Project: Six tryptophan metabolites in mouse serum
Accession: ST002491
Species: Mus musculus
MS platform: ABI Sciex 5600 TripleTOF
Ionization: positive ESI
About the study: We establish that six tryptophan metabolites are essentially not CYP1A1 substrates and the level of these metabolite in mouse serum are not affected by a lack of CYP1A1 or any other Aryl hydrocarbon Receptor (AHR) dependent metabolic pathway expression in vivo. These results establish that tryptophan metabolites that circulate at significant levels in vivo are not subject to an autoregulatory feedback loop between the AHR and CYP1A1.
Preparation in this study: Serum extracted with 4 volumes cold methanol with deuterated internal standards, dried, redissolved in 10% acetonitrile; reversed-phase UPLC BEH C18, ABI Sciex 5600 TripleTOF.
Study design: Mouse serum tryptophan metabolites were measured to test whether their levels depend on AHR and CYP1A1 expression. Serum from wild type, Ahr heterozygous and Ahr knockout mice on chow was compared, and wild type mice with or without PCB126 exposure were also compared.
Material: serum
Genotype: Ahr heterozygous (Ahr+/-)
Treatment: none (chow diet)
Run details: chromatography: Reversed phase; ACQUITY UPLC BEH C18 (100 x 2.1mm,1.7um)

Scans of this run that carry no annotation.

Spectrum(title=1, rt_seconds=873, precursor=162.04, mzs=np.array([57.9334, 57.9418, 58.9430, 70.0656, 73.0290, 88.0783, 98.9621, 116.0697, 146.0915]), intensities=np.array([9, 2, 10, 2, 100, 3, 12, 75, 29]))

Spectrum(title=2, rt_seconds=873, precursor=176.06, mzs=np.array([161.1075, 161.1129]), intensities=np.array([40, 100]))

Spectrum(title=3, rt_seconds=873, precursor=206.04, mzs=np.array([73.0253, 123.0771]), intensities=np.array([19, 100]))

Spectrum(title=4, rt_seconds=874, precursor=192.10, mzs=np.array([105.9587]), intensities=np.array([100]))

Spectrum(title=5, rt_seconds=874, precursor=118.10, mzs=np.array([55.9371, 58.0649, 59.0726, 59.9306, 61.9290, 71.9293, 72.9441, 76.9321]), intensities=np.array([7, 100, 23, 29, 27, 2, 5, 32]))

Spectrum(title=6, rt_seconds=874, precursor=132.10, mzs=np.array([61.9316, 62.9281, 63.9275, 103.9522, 103.9621]), intensities=np.array([9, 100, 7, 21, 21]))

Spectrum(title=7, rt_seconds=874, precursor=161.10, mzs=np.array([90.0505, 91.0548, 133.0710, 133.0998, 146.0829, 161.0990]), intensities=np.array([7, 34, 39, 9, 9, 100]))

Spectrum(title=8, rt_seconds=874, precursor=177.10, mzs=np.array([77.0397, 91.0510, 131.0797, 135.1112, 144.0945, 147.0433, 149.0231, 159.0715, 159.1186]), intensities=np.array([47, 58, 46, 47, 48, 33, 100, 68, 51]))

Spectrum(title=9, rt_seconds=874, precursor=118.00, mzs=np.array([55.9409, 58.0649, 58.9456, 59.0726, 59.9305, 61.9289, 71.9268, 72.9380, 76.9332]), intensities=np.array([3, 100, 4, 24, 21, 10, 10, 16, 10]))

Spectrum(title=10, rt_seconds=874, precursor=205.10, mzs=np.array([79.0542, 93.0345, 93.0705, 123.0805, 149.0225]), intensities=np.array([3, 8, 6, 100, 38]))

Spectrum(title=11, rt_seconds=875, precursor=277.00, mzs=np.array([55.0519, 183.0358, 199.0348, 209.9316]), intensities=np.array([18, 100, 70, 71]))

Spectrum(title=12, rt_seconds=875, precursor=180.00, mzs=np.array([73.0295]), intensities=np.array([100]))

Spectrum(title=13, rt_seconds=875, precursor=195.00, mzs=np.array([65.0355, 65.0412, 77.0404, 93.0358, 95.0490, 121.0325, 123.0760, 139.0369, 149.0545, 149.0649, 163.0703, 167.0693, 177.0838]), intensities=np.array([6, 3, 41, 19, 80, 100, 16, 8, 17, 42, 51, 86, 7]))

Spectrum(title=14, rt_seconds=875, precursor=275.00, mzs=np.array([128.0658]), intensities=np.array([100]))

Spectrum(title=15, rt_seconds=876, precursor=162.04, mzs=np.array([70.0638, 73.0286, 99.9737, 116.0725, 146.0956]), intensities=np.array([31, 97, 13, 100, 13]))

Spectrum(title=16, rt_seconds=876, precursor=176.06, mzs=np.array([160.1059]), intensities=np.array([100]))

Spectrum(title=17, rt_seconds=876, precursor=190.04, mzs=np.array([190.1521]), intensities=np.array([100]))

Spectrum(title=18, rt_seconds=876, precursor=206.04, mzs=np.array([124.0819]), intensities=np.array([100]))

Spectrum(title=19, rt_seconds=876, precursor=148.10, mzs=np.array([103.9634]), intensities=np.array([100]))

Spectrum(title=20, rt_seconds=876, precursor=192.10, mzs=np.array([192.1761]), intensities=np.array([100]))

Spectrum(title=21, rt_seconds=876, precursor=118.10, mzs=np.array([58.0650, 59.0745, 59.9303, 61.9264, 72.9367, 76.9344]), intensities=np.array([100, 21, 7, 17, 4, 17]))

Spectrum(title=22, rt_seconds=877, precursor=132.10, mzs=np.array([62.9287, 103.9505]), intensities=np.array([100, 8]))

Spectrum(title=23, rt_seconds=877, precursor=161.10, mzs=np.array([65.0372, 118.0626, 133.0670, 146.0848]), intensities=np.array([7, 28, 100, 42]))

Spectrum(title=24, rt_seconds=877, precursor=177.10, mzs=np.array([65.0378, 91.0559, 94.9009, 149.0205]), intensities=np.array([66, 29, 30, 100]))

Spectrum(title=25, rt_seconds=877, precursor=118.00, mzs=np.array([57.9332, 58.0651, 59.0732, 59.9286, 61.9294, 72.9383, 76.9322, 76.9406]), intensities=np.array([2, 100, 30, 4, 7, 13, 6, 10]))

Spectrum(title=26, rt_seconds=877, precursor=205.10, mzs=np.array([65.0389, 123.0801, 149.0271]), intensities=np.array([51, 100, 66]))

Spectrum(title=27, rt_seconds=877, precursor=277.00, mzs=np.array([221.1507]), intensities=np.array([100]))

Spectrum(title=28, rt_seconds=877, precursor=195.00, mzs=np.array([65.0379, 77.0381, 95.0456, 97.8888, 121.0263, 123.0750, 139.0397, 149.0562, 149.0680, 163.0725, 167.0725, 177.1577]), intensities=np.array([22, 72, 96, 4, 65, 24, 13, 20, 18, 21, 100, 15]))

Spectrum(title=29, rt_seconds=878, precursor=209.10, mzs=np.array([137.0618, 152.0667, 152.0818, 152.0884]), intensities=np.array([79, 33, 100, 17]))

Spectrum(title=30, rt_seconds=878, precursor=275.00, mzs=np.array([145.1012]), intensities=np.array([100]))

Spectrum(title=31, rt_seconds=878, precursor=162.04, mzs=np.array([70.0664, 73.0263, 73.0335, 98.9598, 99.9721, 116.0676, 116.0725]), intensities=np.array([37, 100, 61, 45, 13, 53, 28]))

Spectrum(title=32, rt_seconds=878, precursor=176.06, mzs=np.array([131.0680, 147.1042]), intensities=np.array([94, 100]))

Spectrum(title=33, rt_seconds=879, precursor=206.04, mzs=np.array([123.0850, 191.1467]), intensities=np.array([100, 62]))

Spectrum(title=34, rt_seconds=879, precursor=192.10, mzs=np.array([192.1476]), intensities=np.array([100]))

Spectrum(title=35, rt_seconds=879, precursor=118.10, mzs=np.array([58.0639, 59.0724, 59.9282, 61.9270, 72.9339, 76.9309, 89.9420, 98.9631]), intensities=np.array([100, 27, 16, 4, 13, 9, 2, 7]))

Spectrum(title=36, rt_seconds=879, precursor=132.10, mzs=np.array([61.9256, 62.9283, 90.9353, 102.9515, 103.9558, 103.9666]), intensities=np.array([12, 100, 3, 3, 31, 10]))

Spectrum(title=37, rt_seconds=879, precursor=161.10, mzs=np.array([77.0371, 115.0513, 146.0873, 161.0992]), intensities=np.array([16, 27, 15, 100]))

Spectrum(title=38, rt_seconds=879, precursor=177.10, mzs=np.array([65.0400, 91.0529, 94.8973, 105.0633, 115.0596, 133.0982, 135.9274, 149.0253]), intensities=np.array([14, 22, 17, 35, 18, 7, 10, 100]))

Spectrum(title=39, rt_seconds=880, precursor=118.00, mzs=np.array([56.0469, 57.9346, 58.0639, 59.0725, 59.9307, 61.9269, 71.9286, 72.9367, 76.9324]), intensities=np.array([5, 4, 100, 34, 16, 16, 4, 6, 39]))

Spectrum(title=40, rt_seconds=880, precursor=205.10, mzs=np.array([77.0389, 79.0478, 121.0265, 123.0810, 149.0286]), intensities=np.array([12, 6, 4, 100, 29]))

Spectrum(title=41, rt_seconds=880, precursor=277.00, mzs=np.array([110.9996, 131.0818, 256.0339]), intensities=np.array([33, 54, 100]))

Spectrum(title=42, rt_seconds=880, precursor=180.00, mzs=np.array([73.0239, 108.0833]), intensities=np.array([82, 100]))

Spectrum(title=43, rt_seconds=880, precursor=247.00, mzs=np.array([247.0905, 247.1213, 247.1378, 247.1683, 247.1855, 247.2440, 247.2558]), intensities=np.array([70, 60, 100, 50, 70, 41, 20]))

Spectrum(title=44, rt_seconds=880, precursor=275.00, mzs=np.array([56.9648, 67.0520, 118.9122, 119.0808, 175.1540, 184.0663, 193.1178, 215.8635, 240.0977]), intensities=np.array([19, 11, 99, 14, 17, 70, 27, 95, 100]))

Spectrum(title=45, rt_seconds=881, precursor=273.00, mzs=np.array([55.0517, 55.0586, 58.0690, 69.0666, 71.0847, 81.0711, 83.0820, 86.0997, 104.1049, 104.1092, 107.0804, 120.9536, 121.1033, 121.9506, 124.9943, 128.9579, 129.9963, 146.9704, 174.9719, 184.0692, 202.9916, 206.0423, 219.2018, 240.0980]), intensities=np.array([42, 9, 15, 21, 16, 69, 17, 24, 72, 39, 13, 94, 14, 21, 28, 36, 7, 100, 42, 26, 72, 27, 19, 74]))

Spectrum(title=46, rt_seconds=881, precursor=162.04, mzs=np.array([57.9331, 70.0620, 72.0467, 73.0281, 115.9616, 116.0685, 126.9685, 146.1002]), intensities=np.array([8, 9, 3, 100, 12, 43, 12, 17]))

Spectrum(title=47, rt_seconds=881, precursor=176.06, mzs=np.array([147.0855]), intensities=np.array([100]))

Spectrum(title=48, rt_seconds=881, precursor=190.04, mzs=np.array([148.8979, 160.1175]), intensities=np.array([100, 52]))

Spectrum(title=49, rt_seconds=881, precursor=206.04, mzs=np.array([73.0319, 124.0815, 150.0300, 160.0934, 191.1384]), intensities=np.array([77, 100, 55, 57, 93]))

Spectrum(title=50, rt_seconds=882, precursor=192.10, mzs=np.array([121.0211, 192.1027]), intensities=np.array([60, 100]))

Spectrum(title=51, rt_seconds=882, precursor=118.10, mzs=np.array([57.9345, 58.0647, 59.0727, 59.9287, 61.9290, 72.9389, 76.9346]), intensities=np.array([8, 100, 26, 13, 13, 14, 22]))
